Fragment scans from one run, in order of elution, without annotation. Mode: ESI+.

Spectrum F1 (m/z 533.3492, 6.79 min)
m/z	Relative intensity
515.291	999
516.386	469
435.236	416
473.219	368
525.153	313
497.352	300
477.250	245
397.246	241
501.385	179
475.396	175
329.218	157
459.277	143
487.382	132
458.316	124
197.215	115
384.002	113
343.303	104
517.494	95
524.021	92
123.003	91
439.330	88
311.214	87
295.115	87
469.437	86
409.367	85
271.282	84
293.063	83
490.356	79
191.225	77
401.263	77
419.380	77
470.331	77
377.210	75
403.283	75
443.281	74
448.440	72

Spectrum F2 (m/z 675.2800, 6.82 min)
m/z	Relative intensity
619.218	999
563.155	763
675.281	374
389.146	126
507.092	101
618.224	92
562.160	80
333.083	57
200.989	25
388.153	20

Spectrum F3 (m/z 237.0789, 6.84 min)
m/z	Relative intensity
219.233	999
104.052	178
190.939	153
177.108	149
209.184	144
201.155	117
179.125	111
195.171	79
105.135	76
173.164	75
135.070	39
111.115	37
159.154	36
153.199	36
137.113	31
150.903	27
220.012	26
174.985	25
123.016	24
181.151	23
180.015	22
113.131	21

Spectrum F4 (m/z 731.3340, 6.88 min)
m/z	Relative intensity
617.219	999
549.387	854
673.285	619
561.156	529
133.086	366
618.222	185
674.286	143
177.112	110
474.355	108
387.148	101
598.348	83
562.160	77
505.092	44
191.142	44
331.084	33
117.090	33
131.070	21
184.072	21

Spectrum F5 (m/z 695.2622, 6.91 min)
m/z	Relative intensity
639.150	999
640.147	288
489.058	163
427.104	39
490.049	27

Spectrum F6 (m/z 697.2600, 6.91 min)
m/z	Relative intensity
697.262	999
641.199	102
640.205	73
429.139	38
491.094	26
428.144	25
427.141	16
490.101	14
489.096	10
639.201	9

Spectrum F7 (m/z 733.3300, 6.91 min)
m/z	Relative intensity
619.219	999
133.086	774
675.283	664
550.393	599
549.385	311
563.162	295
641.199	242
177.111	209
673.378	200
588.092	185
206.868	185
134.091	173

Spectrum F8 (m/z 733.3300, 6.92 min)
m/z	Relative intensity
675.295	999
716.471	806
715.397	567
674.391	443
733.324	437
673.372	176
547.367	83
718.451	41
433.177	40
671.557	40
677.208	39
684.326	32
302.327	32
177.054	31
685.516	28
621.659	24
548.383	21
452.386	20

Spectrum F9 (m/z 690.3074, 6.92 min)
m/z	Relative intensity
672.426	999
673.392	968
616.277	650
631.281	343
671.588	97
630.406	84
613.319	76
658.327	70
557.203	52
653.554	48
657.483	47
258.146	47
495.497	45
585.283	42
489.345	41
598.336	39
504.371	38
592.476	32
177.182	31
505.256	31
634.300	26
647.438	26
654.502	25
605.040	25
257.280	23
177.958	21
632.319	21
540.637	21
303.316	20

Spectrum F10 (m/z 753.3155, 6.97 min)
m/z	Relative intensity
695.262	999
184.073	486
273.180	103
561.146	95
104.107	88
365.398	71
137.085	67
390.290	60
121.945	60
327.254	59

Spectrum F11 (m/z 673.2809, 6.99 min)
m/z	Relative intensity
561.156	999
617.219	702
505.094	217
387.149	201
331.086	158
673.281	141
198.992	59

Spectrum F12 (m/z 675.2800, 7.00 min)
m/z	Relative intensity
563.154	999
619.218	744
507.092	216
389.146	194
675.280	155
333.083	146
562.159	83
200.989	57
618.221	37
506.099	26

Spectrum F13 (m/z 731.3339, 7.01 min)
m/z	Relative intensity
673.196	999
713.384	201
675.216	102
714.466	99
617.248	74
671.140	61
633.191	49
503.061	47
556.582	33
645.652	28
174.955	28
541.212	28
695.443	26
417.250	22
557.330	21
525.456	21
587.263	21

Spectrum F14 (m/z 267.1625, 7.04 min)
m/z	Relative intensity
249.234	999
211.061	269
123.049	245
169.054	202
231.147	172
207.174	141
176.121	138
209.089	134
165.204	118
109.076	118
150.999	105
221.150	103
97.122	101
137.058	91
193.111	89
111.048	81
248.230	79
145.160	77
95.092	74
177.035	71
120.944	63
178.946	62
203.232	61
153.134	56
157.130	52
130.104	50
139.070	47
239.267	46
171.182	43
124.018	37
195.096	35
223.141	35
129.036	33
163.061	32
154.983	29
225.175	28

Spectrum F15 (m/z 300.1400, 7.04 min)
m/z	Relative intensity
282.149	999
239.989	758
283.169	622
228.260	548
258.261	266
113.067	258
266.332	228
281.191	174
194.093	160
268.087	152
253.133	145
133.072	138
211.153	137
255.246	128
149.086	127
174.986	122
244.167	98
222.206	74
216.255	72
164.170	72
272.119	70
227.040	69
95.102	67
264.090	67
271.259	64
157.078	57
153.139	57
195.004	56
207.128	54
225.124	53
113.988	53
257.133	50
186.230	49
137.070	49
88.082	47
254.264	46

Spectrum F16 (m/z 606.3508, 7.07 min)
m/z	Relative intensity
409.154	999
571.118	329
367.110	91
589.358	86
588.418	78
146.934	68
309.158	62
191.015	60
278.971	57
408.287	43
235.087	42
323.061	40
353.098	32
587.500	31
265.143	26
546.349	22
548.317	21

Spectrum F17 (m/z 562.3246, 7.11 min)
m/z	Relative intensity
147.047	999
145.068	432
189.094	292
191.073	170
221.084	95
103.021	85
117.073	57
161.099	51
235.100	50
133.086	30
233.121	29
239.095	24
365.198	21
121.031	20

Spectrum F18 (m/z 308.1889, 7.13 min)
m/z	Relative intensity
267.204	999
176.078	683
218.130	438
171.071	437
128.994	291
285.142	145
290.274	134
102.108	97
144.085	46
143.088	33
291.264	27

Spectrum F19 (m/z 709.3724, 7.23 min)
m/z	Relative intensity
467.300	999
666.302	637
653.142	634
691.315	602
485.088	286
411.117	273
692.286	264
449.316	162
649.324	142
673.248	141
409.167	133
299.319	125
635.272	117
677.418	114
651.451	107
665.465	104
624.290	99
431.215	94
610.333	90
243.232	88
225.172	77
611.430	73
625.146	70
393.149	65
313.231	60
650.541	56
646.089	55
379.198	52
674.246	51
589.381	48
535.476	46
577.308	45
692.914	45
595.388	44
619.513	44
646.820	42

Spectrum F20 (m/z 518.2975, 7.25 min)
m/z	Relative intensity
146.982	999
459.248	923
313.273	733
145.068	311
147.047	203
189.094	137
191.074	61
233.121	38
335.254	34
103.021	33
221.084	27
321.172	23
117.073	23

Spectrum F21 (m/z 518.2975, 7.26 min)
m/z	Relative intensity
459.128	999
321.088	443
483.119	252
501.204	63
500.503	38

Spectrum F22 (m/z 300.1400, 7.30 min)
m/z	Relative intensity
282.151	999
283.221	994
240.115	383
265.201	355
168.127	351
114.023	281
200.135	261
254.206	196
212.073	185
128.992	180
211.002	176
209.108	166
140.128	151
255.183	146
176.056	135
146.006	130
239.275	105
97.071	85
80.990	82
213.079	73
284.018	66
245.022	61
161.953	61
182.127	60
96.079	54
225.068	47
174.197	44
171.113	43
135.079	32
126.051	30
160.984	30

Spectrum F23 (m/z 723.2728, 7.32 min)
m/z	Relative intensity
667.096	999
366.953	240
437.013	228
422.957	103
705.356	66
665.213	63
611.017	60
310.957	33
706.377	33
668.191	26

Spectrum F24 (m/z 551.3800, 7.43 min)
m/z	Relative intensity
492.308	999
146.982	975
346.333	572
551.381	208
368.315	61

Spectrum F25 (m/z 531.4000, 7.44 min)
m/z	Relative intensity
184.073	999
185.077	381
186.078	269
513.394	44
104.107	33

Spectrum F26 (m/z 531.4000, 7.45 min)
m/z	Relative intensity
513.333	999
184.001	799
185.009	348
512.337	240
186.022	200
511.357	41

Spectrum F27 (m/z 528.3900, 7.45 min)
m/z	Relative intensity
184.073	999
262.001	173
279.772	170
200.938	159
107.937	154
444.523	145
294.898	142
114.060	129
136.943	123
107.978	119

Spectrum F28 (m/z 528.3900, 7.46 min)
m/z	Relative intensity
511.392	999
183.972	404
528.388	183
510.454	34

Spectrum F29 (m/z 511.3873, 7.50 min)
m/z	Relative intensity
452.249	999
210.069	70
451.273	51
492.520	51
464.499	30
493.453	27
453.239	26
192.037	26
491.515	25
163.013	22
191.088	22
193.028	20

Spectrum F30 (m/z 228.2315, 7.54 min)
m/z	Relative intensity
88.053	999
211.007	961
102.085	906
193.239	876
116.114	451
130.067	283
175.143	280
192.001	213
114.134	162
99.084	103
186.241	83
156.020	80
172.033	78
186.904	75
110.998	52
196.077	33
97.078	29
167.116	21

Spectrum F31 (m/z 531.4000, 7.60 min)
m/z	Relative intensity
184.073	999
185.077	395
186.077	270
104.107	141
531.402	74
105.110	42
513.394	34
167.980	23

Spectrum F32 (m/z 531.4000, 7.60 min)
m/z	Relative intensity
513.420	999
184.053	636
390.330	376
185.049	311
186.049	208
389.318	55
470.348	52
511.371	46
512.474	41
124.941	21

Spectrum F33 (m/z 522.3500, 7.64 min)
m/z	Relative intensity
184.036	999
504.318	967
513.425	759
514.467	36

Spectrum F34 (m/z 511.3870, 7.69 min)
m/z	Relative intensity
511.389	999
452.316	163
163.016	45
453.319	39
125.000	24
181.026	19
184.074	11
272.297	8
316.323	6
192.096	6

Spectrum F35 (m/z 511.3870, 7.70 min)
m/z	Relative intensity
452.363	999
453.272	101

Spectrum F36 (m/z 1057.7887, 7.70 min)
m/z	Relative intensity
184.073	999
529.399	759
104.107	553
511.394	90
909.569	51
602.008	50
601.832	45
1051.848	44
436.229	44
241.738	44
622.876	44
871.042	43
508.560	43

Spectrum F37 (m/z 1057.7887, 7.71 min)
m/z	Relative intensity
530.077	999
529.398	765
511.750	612
632.514	531
543.434	204
633.403	183
512.717	173
531.131	112
544.395	63
634.392	35
998.717	30
513.726	24

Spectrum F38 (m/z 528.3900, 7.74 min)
m/z	Relative intensity
510.318	999
511.294	856
183.976	433

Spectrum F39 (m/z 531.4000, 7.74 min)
m/z	Relative intensity
184.073	999
104.107	472
185.077	396
186.077	263
531.405	251
105.110	132
513.394	118
348.339	26
106.110	21

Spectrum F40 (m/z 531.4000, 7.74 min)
m/z	Relative intensity
513.305	999
512.336	277
183.988	216
185.010	84
185.993	60
511.318	41

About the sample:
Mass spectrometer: LTQ Velos ETD
Sample: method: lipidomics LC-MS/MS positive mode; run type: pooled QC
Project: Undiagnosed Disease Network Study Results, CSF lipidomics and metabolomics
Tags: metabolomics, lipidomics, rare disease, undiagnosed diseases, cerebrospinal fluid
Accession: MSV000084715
